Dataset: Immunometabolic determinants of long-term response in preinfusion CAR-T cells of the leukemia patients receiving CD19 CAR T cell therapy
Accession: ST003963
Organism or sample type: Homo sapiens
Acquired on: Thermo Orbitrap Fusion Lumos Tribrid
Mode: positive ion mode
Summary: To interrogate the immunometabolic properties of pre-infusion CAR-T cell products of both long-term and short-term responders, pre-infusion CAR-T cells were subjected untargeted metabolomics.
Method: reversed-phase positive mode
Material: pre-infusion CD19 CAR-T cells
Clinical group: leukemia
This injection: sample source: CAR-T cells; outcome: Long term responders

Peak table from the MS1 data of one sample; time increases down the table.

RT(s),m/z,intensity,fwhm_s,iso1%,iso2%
129,331.0022,2.2e5,155,-,-
129,202.0881,1.7e5,11,-,-
130,113.1072,7.5e5,10,-,-
131,135.9453,8.9e5,4,-,-
131,111.0552,4.5e5,162,-,-
131,114.0548,5.8e5,2,-,-
132,113.0345,8.6e5,5,-,-
132,126.1365,7.9e5,52,-,-
132,118.9426,7.6e5,22,-,-
132,300.0799,2.5e5,15,-,-
133,135.9452,9.3e5,2,-,-
133,114.0548,5.7e5,3,-,-
133,246.2329,3.0e5,131,-,-
134,113.1072,6.6e5,3,-,-
134,129.0545,2.0e5,5,-,-
135,118.9426,7.7e5,2,-,-
135,125.0363,6.6e5,12,-,-
136,135.9453,9.7e5,6,-,-
136,235.1694,3.7e5,187,-,-
136,137.0708,2.1e5,48,-,-
137,131.0523,3.7e5,33,-,-
137,462.1467,2.9e5,118,-,-
137,519.1388,1.2e6,185,-,-
137,113.1072,7.2e5,7,-,-
137,447.1180,5.7e5,182,36,-
138,127.0390,7.7e5,18,-,-
138,355.0440,1.6e5,6,-,-
138,126.0549,6.1e5,8,-,-
138,111.1168,2.0e5,178,-,-
139,118.9426,8.9e5,18,-,-
139,124.0393,7.3e5,9,-,-
141,227.0223,1.3e6,134,-,-
141,371.0657,1.9e5,72,-,-
142,178.2859,3.0e5,10,-,-
143,164.9480,2.3e5,35,-,-
144,124.0393,6.4e5,2,-,-
144,184.9694,2.5e5,30,-,-
144,113.0345,9.5e5,11,-,-
144,129.1273,2.6e5,181,-,-
144,188.0921,2.0e5,8,-,-
145,113.1072,6.8e5,8,-,-
145,125.0363,6.4e5,19,-,-
146,131.0523,3.9e5,7,-,-
146,123.1168,2.7e5,6,-,-
147,135.9453,1.1e6,8,-,-
147,126.0549,5.9e5,4,-,-
147,341.0523,1.7e5,43,-,-
148,120.0556,1.7e5,45,-,-
149,129.0546,2.5e5,8,-,-
149,116.1069,2.1e5,151,-,-
150,137.1324,1.3e6,8,14,-
150,113.9636,6.5e5,66,-,-
150,355.0440,1.6e5,6,-,-
152,135.9453,9.6e5,5,-,-
153,137.1324,1.2e6,4,-,-
153,113.0345,9.5e5,3,-,-
154,136.0755,6.0e5,3,-,-
154,131.0523,3.5e5,5,-,-
154,224.0683,3.2e5,5,-,-
155,371.1236,4.6e5,98,-,-
155,200.9724,3.3e5,58,-,-
155,359.0642,3.1e5,176,-,-
155,151.1118,2.3e5,178,-,-
155,371.1369,2.2e5,111,-,-
155,124.0586,2.0e5,23,-,-
155,153.9560,1.9e5,31,-,-
156,300.0620,1.2e6,135,-,-
156,135.9453,1.1e6,5,-,-
156,213.9226,2.3e5,25,-,-
157,358.0676,1.0e6,180,-,-
157,136.0756,9.1e5,10,-,-
157,126.0549,5.7e5,2,-,-
157,127.0389,8.1e5,18,-,-
157,129.0658,5.9e5,25,-,-
157,140.0705,1.8e5,43,-,-
157,229.0192,1.8e5,19,-,-
158,178.2841,3.3e5,16,-,-
158,105.0483,8.6e5,2,-,-
159,274.9552,1.8e5,12,-,-
160,267.0588,7.4e5,17,14,-
160,126.0549,5.8e5,4,-,-
160,181.0261,5.6e5,5,-,-
160,167.0228,6.6e5,9,-,-
160,201.9906,5.6e5,10,-,-
160,221.9761,3.9e5,10,-,-
160,194.9889,2.1e5,9,-,-
161,299.0301,1.3e6,8,11,11
161,222.9840,9.4e5,10,-,-
161,103.0358,8.6e5,4,-,-
161,125.0363,5.6e5,4,-,-
161,183.0383,4.5e5,9,-,-
161,239.9866,3.7e5,10,-,-
161,184.0277,2.1e5,9,-,-
161,204.9731,1.7e5,9,-,-
161,267.0801,5.7e5,8,-,-
161,127.0753,3.3e5,96,-,-
161,395.9988,2.6e5,9,-,-
161,367.0457,2.0e5,9,-,-
162,420.0739,7.1e5,8,16,-
162,185.0340,7.0e5,9,-,-
162,179.0166,6.9e5,11,-,-
162,126.0549,5.6e5,5,-,-
162,191.0340,3.9e5,8,-,-
162,178.2855,3.1e5,4,-,-
162,282.2216,1.7e5,19,-,-
163,289.0751,8.5e5,8,12,-
163,316.0328,7.4e5,8,-,-
163,202.9967,6.7e5,9,-,-
163,405.1094,5.1e5,8,-,-
163,207.0114,3.7e5,11,-,-
163,211.9916,3.3e5,8,-,-
163,197.0271,2.3e5,9,-,-
163,305.0406,1.8e5,9,-,-
163,193.0226,1.6e5,10,-,-
163,161.0058,1.6e5,9,-,-
163,344.0275,1.6e5,8,-,-
163,137.1324,1.3e6,11,-,-
163,307.0381,8.3e5,8,-,-
163,103.0359,8.0e5,3,-,-
163,145.0410,6.3e5,8,-,-
163,287.0794,4.6e5,8,-,-
163,381.0345,3.0e5,9,-,-
164,130.0498,7.5e5,7,-,-
164,224.0683,3.2e5,5,-,-
164,305.0901,3.1e5,8,-,-
164,202.0326,2.9e5,10,-,-
164,114.0549,5.8e5,37,-,-
164,211.0331,4.3e5,10,-,-
165,165.0546,9.5e5,15,13,-
165,285.0097,8.3e5,180,-,-
165,202.0006,3.7e5,9,-,-
165,137.0790,2.3e5,18,-,-
165,204.0631,1.8e5,13,-,-
165,136.0756,1.0e6,3,-,-
165,123.0441,4.9e5,16,-,-
165,147.0442,2.6e5,15,-,-
166,141.0658,8.2e5,18,-,-
166,119.0491,2.3e5,14,-,-
167,117.0546,2.3e5,141,-,-
167,113.1072,7.0e5,15,-,-
168,118.9426,8.0e5,11,-,-
169,126.0549,6.1e5,19,-,-
170,136.9531,4.0e5,128,-,-
170,245.0769,3.2e5,8,-,-
170,118.9426,9.1e5,4,-,-
170,207.0316,2.6e5,132,-,-
170,285.0273,2.0e5,47,-,-
171,229.0016,6.8e5,134,-,-
174,113.1072,7.1e5,5,-,-
174,125.0363,6.2e5,15,-,-
174,139.0501,4.5e5,26,-,-
174,124.0586,1.7e5,15,-,-
177,127.0389,7.5e5,5,12,-
177,114.0548,5.4e5,4,-,-
178,123.1168,3.2e5,34,-,-
178,113.0345,9.1e5,19,-,-
178,113.1072,7.1e5,8,-,-
178,131.0523,3.7e5,28,-,-
178,242.2017,1.7e5,11,-,-
179,327.0083,5.9e5,260,-,-
179,520.1393,4.6e5,146,-,-
180,371.1290,5.3e5,179,-,-
180,125.0363,7.2e5,5,-,-
181,137.1324,1.3e6,15,-,-
181,145.1336,2.9e5,158,-,-
182,322.0768,1.7e5,6,-,-
183,106.9919,2.9e5,131,-,-
183,286.9890,2.8e5,132,-,-
183,137.1324,1.2e6,4,-,-
183,137.0709,2.1e5,45,-,-
183,504.1082,2.0e5,76,-,-
184,127.0390,7.9e5,24,-,-
184,113.1072,8.0e5,4,-,-
184,140.0342,2.4e5,154,-,-
185,135.9453,1.1e6,26,-,-
185,124.0393,7.7e5,21,-,-
186,131.0522,3.5e5,3,-,-
186,307.0834,1.1e6,8,27,-
187,125.0363,6.9e5,9,-,-
187,225.0671,2.3e5,31,-,-
187,613.1588,1.7e5,9,-,-
187,137.1324,1.2e6,4,-,-
187,283.0304,1.1e6,137,-,-
187,226.0426,4.2e5,69,-,-
187,123.1168,3.5e5,22,-,-
187,227.0399,2.8e5,69,-,-
187,284.0304,2.6e5,99,-,-
187,228.0218,1.9e5,101,-,-
188,373.0807,1.6e6,181,-,-
188,471.4411,1.3e6,134,-,-
188,116.9661,8.0e5,83,-,-
189,113.9636,5.6e5,14,-,-
189,178.2855,2.9e5,3,-,-
190,118.9426,9.7e5,25,-,-
190,113.1072,7.2e5,11,-,-
190,102.9702,3.9e5,74,-,-
190,219.1743,1.7e5,38,-,-
191,135.9453,1.0e6,3,-,-
191,124.0585,1.6e5,4,-,-
192,205.0640,2.4e5,6,-,-
